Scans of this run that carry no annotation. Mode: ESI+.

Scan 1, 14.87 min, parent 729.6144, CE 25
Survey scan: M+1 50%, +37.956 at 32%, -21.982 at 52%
146.9814 1
184.0733 2
255.2097 1
339.2894 1
447.3596 2
729.6139 100

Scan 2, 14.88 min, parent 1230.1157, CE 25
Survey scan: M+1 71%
86.0968 3
104.1073 5
146.9814 4
213.9724 3
605.5465 94
647.5572 100
894.6844 3
895.6884 4

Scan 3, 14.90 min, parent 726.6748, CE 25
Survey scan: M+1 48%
81.0703 29
95.0857 52
109.1012 31
121.1009 38
146.9818 27
339.2885 29
340.2928 29
543.4971 85
667.4893 100
685.4331 31

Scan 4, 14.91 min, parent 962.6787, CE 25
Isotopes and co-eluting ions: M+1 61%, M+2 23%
86.0968 24
146.9814 44
184.0727 6
467.2545 2
523.4683 2
621.4429 3
646.4575 7
647.4586 14
648.4718 4
649.4758 9
689.6434 16
706.5323 3
708.5465 2
711.6247 50
778.7041 12
779.7057 92
835.6167 43
894.6903 100
903.6996 9

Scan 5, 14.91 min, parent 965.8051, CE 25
86.0968 5
124.9998 2
140.1431 11
184.0729 100
305.9801 2
825.7609 3
826.7653 13

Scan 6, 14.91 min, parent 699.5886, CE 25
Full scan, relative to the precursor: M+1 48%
339.2895 1
699.5875 100

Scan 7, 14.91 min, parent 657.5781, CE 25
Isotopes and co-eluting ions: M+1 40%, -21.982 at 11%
184.0737 1
440.3836 1
657.5709 100

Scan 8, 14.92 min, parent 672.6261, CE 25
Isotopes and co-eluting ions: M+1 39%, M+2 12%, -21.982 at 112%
672.6247 100

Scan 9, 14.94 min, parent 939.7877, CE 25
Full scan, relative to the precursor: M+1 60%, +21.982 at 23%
86.0968 4
124.9998 2
184.0729 100

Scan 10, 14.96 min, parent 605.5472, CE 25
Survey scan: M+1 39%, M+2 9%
81.0702 1
83.0858 1
95.0857 1
109.1013 1
264.2674 1
605.5465 100

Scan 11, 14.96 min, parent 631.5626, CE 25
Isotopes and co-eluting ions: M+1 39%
264.2682 2
265.2716 2
613.6080 1
631.5603 100

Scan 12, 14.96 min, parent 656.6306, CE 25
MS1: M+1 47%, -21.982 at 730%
439.3769 1
656.6302 100

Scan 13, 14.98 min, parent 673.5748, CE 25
673.6369 100

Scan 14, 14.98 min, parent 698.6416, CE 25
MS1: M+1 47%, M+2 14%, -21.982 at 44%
634.6494 1
698.6402 100

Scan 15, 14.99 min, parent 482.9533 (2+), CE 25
133.0856 2
140.1431 55
141.1470 4
189.1111 3
278.8940 3
283.1737 3
288.9206 5
413.3853 3
426.3927 3
482.9529 56
825.7625 100
826.7653 45

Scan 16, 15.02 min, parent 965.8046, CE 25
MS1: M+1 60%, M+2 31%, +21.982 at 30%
86.0967 4
124.9997 2
184.0729 100

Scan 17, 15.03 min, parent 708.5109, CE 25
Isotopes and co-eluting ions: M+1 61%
88.1122 4
184.0726 19
185.0771 5
186.0768 4
409.3279 3
411.3478 8
439.2014 8
491.4109 5
495.2646 72
519.4399 5
551.3273 93
607.3895 100
663.4532 75

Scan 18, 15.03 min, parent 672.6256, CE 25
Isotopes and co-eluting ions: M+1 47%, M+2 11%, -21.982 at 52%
672.6249 100

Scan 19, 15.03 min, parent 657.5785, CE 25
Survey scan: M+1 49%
440.3750 1
657.5700 100

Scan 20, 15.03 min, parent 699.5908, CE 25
699.6472 100

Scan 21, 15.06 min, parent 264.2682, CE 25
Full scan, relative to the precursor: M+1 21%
82.0656 1
264.2679 100

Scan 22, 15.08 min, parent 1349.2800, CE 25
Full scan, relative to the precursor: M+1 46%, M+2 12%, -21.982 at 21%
672.6251 66
673.6288 56
698.6407 97
699.6445 100

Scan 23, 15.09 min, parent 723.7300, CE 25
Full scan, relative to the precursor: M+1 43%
88.1124 4
95.0859 3
146.9815 28
199.1135 2
215.7850 4
252.2682 7
264.2681 100
282.2776 13
339.2190 2
425.1461 2
533.9899 2
577.5183 7
599.5004 17
600.5066 2
602.6139 2
603.5320 3
614.6232 7
625.5118 4
632.6316 36

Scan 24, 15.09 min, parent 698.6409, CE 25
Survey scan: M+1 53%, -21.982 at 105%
698.6405 100

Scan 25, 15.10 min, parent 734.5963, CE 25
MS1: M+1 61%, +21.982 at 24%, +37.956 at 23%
86.0969 3
184.0730 95
185.0766 6
186.0780 3
432.3504 49
450.3610 100
468.3733 4
473.3764 6
492.4084 8
640.5671 2
670.5844 3
674.6338 2
734.5939 66

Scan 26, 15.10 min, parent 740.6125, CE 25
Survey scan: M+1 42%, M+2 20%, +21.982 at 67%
88.1124 2
454.4310 2
467.4088 3
495.4439 2
502.3698 6
523.4703 3
672.6251 100
681.4791 3

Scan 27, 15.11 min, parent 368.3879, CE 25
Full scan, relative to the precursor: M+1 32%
88.0762 1
368.3875 100

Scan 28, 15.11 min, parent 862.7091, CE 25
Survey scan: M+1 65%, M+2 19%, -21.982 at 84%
862.7078 100

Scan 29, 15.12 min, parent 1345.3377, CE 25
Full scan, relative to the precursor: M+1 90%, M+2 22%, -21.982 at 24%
184.0729 3
252.2682 7
264.2680 100
282.2784 13
301.8047 3
602.6198 3
614.6224 12
632.6324 69
1045.9514 2
1063.9640 8
1309.2018 4
1327.2229 6

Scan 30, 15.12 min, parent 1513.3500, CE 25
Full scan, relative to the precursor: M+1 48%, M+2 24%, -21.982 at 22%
862.7086 85
863.7119 100

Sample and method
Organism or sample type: Homo sapiens
Mass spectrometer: ABI Sciex 6600 TripleTOF
Strain: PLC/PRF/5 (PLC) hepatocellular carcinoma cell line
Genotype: circLARP2 knockout
Material: Cultured cells
This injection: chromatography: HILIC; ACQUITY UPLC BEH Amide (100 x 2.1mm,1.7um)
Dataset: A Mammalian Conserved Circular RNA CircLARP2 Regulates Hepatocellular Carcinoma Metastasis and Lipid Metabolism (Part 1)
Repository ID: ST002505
